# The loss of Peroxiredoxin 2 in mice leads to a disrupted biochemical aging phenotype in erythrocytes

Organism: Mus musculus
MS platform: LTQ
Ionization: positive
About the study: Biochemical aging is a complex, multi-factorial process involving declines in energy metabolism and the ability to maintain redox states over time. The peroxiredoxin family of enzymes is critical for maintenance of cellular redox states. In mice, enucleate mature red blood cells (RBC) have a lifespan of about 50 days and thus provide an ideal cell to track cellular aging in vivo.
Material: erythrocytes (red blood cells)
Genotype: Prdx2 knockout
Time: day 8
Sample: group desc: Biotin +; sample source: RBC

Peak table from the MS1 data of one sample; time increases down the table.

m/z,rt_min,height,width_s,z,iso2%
235.2,5.85,1.5e4,6,-,-
599.7,5.85,1.5e4,3,-,-
548.4,5.85,1.4e4,3,-,-
642.3,5.85,1.4e4,4,-,-
267.1,5.85,1.4e4,9,-,-
305.4,5.85,1.4e4,9,-,-
666.2,5.85,1.3e4,5,-,-
602.3,5.85,1.3e4,3,-,-
568.1,5.85,1.2e4,4,-,-
221.2,5.85,1.2e4,10,-,-
350.4,5.85,9.8e3,3,-,-
897.7,5.85,6.5e4,4,1,-
217.2,5.85,4.0e4,8,-,-
234.1,5.85,3.2e4,8,-,-
168.1,5.85,3.2e4,14,-,-
538.2,5.85,3.1e4,7,-,-
297.3,5.85,2.6e4,9,-,-
882.5,5.85,2.6e4,4,-,-
211.1,5.85,1.9e4,11,-,-
100.3,5.85,1.9e4,8,-,-
281.2,5.85,1.8e4,3,-,-
610.1,5.85,1.8e4,3,-,-
903.6,5.85,1.6e4,7,-,-
300.4,5.85,1.5e4,5,-,-
586.6,5.85,1.5e4,6,-,-
242.3,5.85,1.4e4,9,-,-
143.2,5.85,1.3e4,9,-,-
248.2,5.85,1.2e4,5,-,-
646.3,5.85,1.2e4,3,-,-
658.3,5.85,1.1e4,9,-,-
881.6,5.85,1.0e4,6,-,-
167.0,5.86,6.7e4,14,-,-
182.2,5.86,2.7e4,7,-,-
174.2,5.86,2.6e4,11,-,-
624.1,5.86,2.3e4,3,-,-
554.5,5.86,2.1e4,1,1,-
157.2,5.86,1.9e4,8,-,-
287.3,5.86,1.5e4,9,-,-
262.2,5.86,1.5e4,5,-,-
274.2,5.86,1.2e4,9,-,-
358.1,5.86,1.2e4,8,-,-
494.1,5.86,1.1e4,4,-,-
204.3,5.87,6.6e4,16,-,-
867.5,5.87,5.4e4,3,-,-
284.4,5.87,5.1e4,3,-,-
604.5,5.87,4.8e4,4,1,-
166.1,5.87,4.4e4,11,-,-
601.4,5.87,4.3e4,2,-,-
210.2,5.87,3.9e4,13,-,-
148.4,5.87,3.9e4,4,-,-
279.1,5.87,3.9e4,11,-,-
900.2,5.87,3.8e4,4,-,-
209.1,5.87,3.3e4,14,-,-
362.2,5.87,2.8e4,9,-,-
285.3,5.87,2.2e4,5,-,-
883.8,5.87,2.1e4,4,1,-
187.1,5.87,2.0e4,14,-,-
251.2,5.87,2.0e4,8,-,-
515.7,5.87,2.0e4,3,-,-
929.3,5.87,1.8e4,6,-,-
878.7,5.87,1.8e4,4,-,-
158.2,5.87,1.6e4,8,-,-
647.7,5.87,1.6e4,4,-,-
270.2,5.87,1.6e4,7,-,-
365.4,5.87,1.6e4,4,-,-
255.3,5.87,1.5e4,12,-,-
332.4,5.87,1.4e4,4,-,-
611.1,5.87,1.4e4,3,-,-
380.3,5.87,1.4e4,8,-,-
851.2,5.87,1.2e4,3,-,-
886.7,5.87,1.1e4,5,-,-
289.2,5.87,9.5e3,4,-,-
200.9,5.87,5.8e4,13,-,-
152.2,5.87,4.5e4,13,-,-
579.6,5.87,4.0e4,2,-,-
623.5,5.87,3.7e4,3,-,-
129.1,5.87,3.5e4,9,-,-
510.3,5.87,3.0e4,3,-,-
114.2,5.87,2.8e4,11,-,-
477.8,5.87,2.8e4,4,-,-
560.3,5.87,2.5e4,3,1,-
377.3,5.87,2.4e4,4,-,-
482.3,5.87,1.8e4,3,-,-
225.1,5.87,1.7e4,4,-,-
227.1,5.87,1.7e4,5,-,-
302.1,5.87,1.6e4,6,-,-
233.2,5.87,1.6e4,11,-,-
539.6,5.87,1.5e4,7,-,-
253.3,5.87,1.5e4,5,-,-
137.2,5.87,1.4e4,3,-,-
917.8,5.87,1.4e4,4,-,-
520.6,5.87,1.4e4,5,-,-
764.5,5.87,1.3e4,4,-,-
437.6,5.87,1.1e4,3,-,-
956.6,5.87,1.1e4,7,-,-
786.6,5.88,8.3e4,6,-,-
360.4,5.88,8.1e4,10,-,-
825.3,5.88,7.4e4,4,-,-
433.4,5.88,6.5e4,2,-,-
431.3,5.88,6.5e4,2,-,-
